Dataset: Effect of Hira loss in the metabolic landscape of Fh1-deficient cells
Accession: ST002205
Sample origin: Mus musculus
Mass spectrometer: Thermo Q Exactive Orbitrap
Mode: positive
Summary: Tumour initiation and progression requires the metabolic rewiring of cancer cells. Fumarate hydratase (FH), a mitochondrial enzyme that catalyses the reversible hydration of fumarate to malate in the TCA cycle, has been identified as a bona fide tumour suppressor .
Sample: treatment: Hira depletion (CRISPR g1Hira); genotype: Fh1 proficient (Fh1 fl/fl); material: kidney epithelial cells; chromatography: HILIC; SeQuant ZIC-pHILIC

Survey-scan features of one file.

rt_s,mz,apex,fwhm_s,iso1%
418,79.021,2.2e6,6,-
418,182.089,1.3e6,29,-
418,162.119,6.0e5,9,-
418,198.097,3.8e5,17,-
418,180.102,2.8e5,15,-
418,112.076,2.8e5,8,-
419,365.206,1.1e6,53,24
419,339.620,6.2e5,23,-
419,369.213,3.2e5,20,-
419,198.112,3.1e5,12,-
419,251.054,2.5e5,10,-
421,223.107,2.7e6,29,16
421,251.000,1.2e6,82,-
421,121.065,8.3e5,24,-
421,124.047,7.5e5,24,-
421,145.049,6.8e5,16,-
421,297.159,5.1e5,28,-
421,217.107,4.1e5,20,-
421,226.107,3.8e5,33,-
421,174.992,2.8e5,6,-
421,129.102,2.4e5,6,-
422,383.217,2.8e6,64,20
422,212.111,6.7e5,31,-
422,98.984,4.9e5,14,-
422,332.998,3.7e5,7,-
422,166.053,3.7e5,12,-
422,218.102,3.1e5,14,-
422,331.201,2.9e5,6,-
422,239.148,2.5e5,22,-
422,122.096,2.4e5,12,-
422,264.159,2.4e5,14,-
423,193.095,6.2e5,32,-
423,158.154,6.2e5,15,-
423,236.073,6.1e5,31,-
423,391.284,5.3e5,61,-
423,302.070,5.0e5,20,-
423,353.206,4.8e5,43,-
423,101.060,2.7e5,25,-
424,239.138,1.8e6,59,-
424,118.065,1.5e6,23,-
424,336.180,4.3e5,56,-
424,363.154,3.1e5,18,-
424,437.132,2.9e5,20,-
425,88.076,1.2e6,9,-
425,206.081,5.9e5,29,-
425,150.058,5.1e5,8,-
425,161.092,4.7e5,36,-
425,164.117,4.3e5,21,-
425,212.130,3.8e5,13,-
425,148.097,3.5e5,28,-
425,163.110,2.7e5,13,-
425,243.149,2.6e5,12,-
425,188.070,2.4e5,16,-
426,184.088,5.3e5,30,-
426,611.184,4.0e5,13,-
426,246.133,3.5e5,21,-
426,178.086,3.0e5,15,-
426,210.112,2.8e5,5,-
426,165.102,2.6e5,10,-
428,183.078,9.3e5,32,-
428,142.086,5.4e5,31,-
428,204.063,3.3e5,23,-
429,228.123,7.9e5,54,-
429,178.122,7.0e5,23,-
429,164.070,4.6e5,25,-
430,160.133,1.3e6,21,-
431,88.076,1.2e6,21,-
431,226.045,6.0e5,25,-
431,212.117,4.0e5,24,-
431,262.143,3.5e5,16,-
431,170.081,2.6e5,24,-
431,240.142,2.5e5,12,-
432,79.021,2.0e6,9,-
432,292.035,2.8e5,12,-
433,98.984,4.3e5,19,-
433,79.228,3.2e5,9,-
434,114.066,3.4e5,14,-
434,538.163,2.7e5,26,-
436,166.053,4.7e5,26,-
437,79.450,3.1e5,12,-
437,272.133,2.8e5,14,-
439,144.102,9.2e5,25,-
440,212.075,3.2e5,22,-
441,212.114,3.1e5,9,-
448,79.672,2.5e5,8,-
450,166.086,1.1e6,106,-
450,150.058,6.1e5,24,-
450,151.123,4.0e5,34,-
451,304.086,6.9e5,21,-
451,287.059,2.9e5,20,-
453,129.054,3.2e5,22,-
457,131.047,9.2e5,14,-
458,165.076,3.5e5,17,-
459,147.065,3.3e5,13,-
460,656.068,5.7e5,45,-
461,662.059,8.4e5,44,-
461,88.076,6.0e5,17,-
463,664.056,4.4e5,43,-
466,448.050,2.4e6,44,-
466,450.047,9.5e5,43,-
466,79.228,9.4e5,32,-
466,389.056,5.9e5,43,-
467,79.450,7.0e5,32,-
469,608.057,4.1e5,19,-
469,181.037,3.3e5,36,-
470,79.021,1.7e6,15,-
470,716.060,1.6e6,37,-
470,658.065,1.0e6,43,-
470,79.006,7.7e5,30,-
470,715.561,2.4e5,7,-
472,707.074,2.2e6,43,-
472,605.061,1.4e6,35,-
472,391.053,1.4e6,38,-
472,342.044,1.4e6,44,-
472,551.061,1.2e6,23,-
472,177.043,9.4e5,36,-
472,550.062,9.3e5,36,-
472,710.069,9.2e5,35,-
472,723.051,3.5e5,32,-
472,611.052,3.4e5,36,-
472,720.054,2.5e5,31,-
473,336.052,2.0e6,43,-
474,179.040,9.9e5,41,-
474,144.065,7.1e5,64,-
474,445.053,6.4e5,30,-
474,874.070,3.6e5,19,-
474,344.042,2.9e5,37,-
474,525.558,2.4e5,12,-
475,552.059,2.0e6,35,-
475,503.050,1.4e6,43,-
475,721.053,1.3e6,43,-
475,606.059,6.2e5,23,-
475,419.551,3.9e5,27,-
475,289.040,3.4e5,41,-
475,472.554,3.3e5,14,-
475,873.072,3.3e5,17,-
475,417.554,3.2e5,23,-
475,872.075,2.8e5,24,-
475,549.063,2.7e5,21,-
475,471.556,2.5e5,13,-
475,365.549,2.4e5,22,-
476,554.056,1.6e6,35,-
476,607.058,1.3e6,37,-
476,495.062,1.2e6,44,-
476,660.062,1.1e6,44,-
476,79.228,9.8e5,9,-
476,287.043,9.3e5,36,-
476,609.055,8.2e5,38,-
476,79.007,7.7e5,8,-
476,603.064,7.7e5,36,37
476,418.552,3.7e5,24,-
476,79.672,3.7e5,29,-
476,78.785,3.7e5,32,-
476,339.047,3.4e5,27,-
476,420.549,2.5e5,14,-
477,553.058,1.8e6,29,-
477,393.050,1.5e6,37,-
477,285.046,1.4e6,38,-
477,442.059,1.3e6,44,-
477,130.050,1.1e6,41,-
477,135.066,1.0e6,27,-
477,555.054,9.5e5,30,-
477,283.049,9.3e5,37,-
477,154.050,7.3e5,43,-
477,395.047,6.9e5,43,-
477,556.053,6.6e5,24,-
477,220.118,6.1e5,42,-
477,505.047,5.6e5,37,-
477,447.051,4.0e5,35,-
477,875.071,2.9e5,15,-
477,185.097,2.7e5,30,-
477,397.044,2.4e5,24,-
479,131.047,1.5e6,24,5
479,199.108,7.0e5,35,-
479,130.123,6.0e5,60,-
479,452.044,2.6e5,36,-
482,112.087,2.4e6,3,-
482,162.043,4.1e5,7,-
482,364.117,4.0e5,7,-
483,79.021,2.3e6,13,-
483,132.065,8.4e5,12,-
483,172.097,4.2e5,61,-
483,212.116,3.0e5,15,-
483,153.066,2.9e5,59,-
483,181.097,2.7e5,46,-
483,212.068,2.6e5,12,-
483,165.102,2.4e5,10,-
484,383.217,2.0e6,59,22
484,323.174,1.5e6,9,-
484,123.055,9.8e5,15,-
484,148.097,9.6e5,10,-
484,147.022,9.5e5,7,-
484,386.195,9.5e5,8,-
484,117.066,7.1e5,10,-
484,139.050,6.9e5,14,-
484,313.175,6.3e5,36,-
484,212.078,6.2e5,17,-
484,332.185,4.4e5,7,-
484,177.054,3.1e5,24,-
484,240.142,3.1e5,19,-
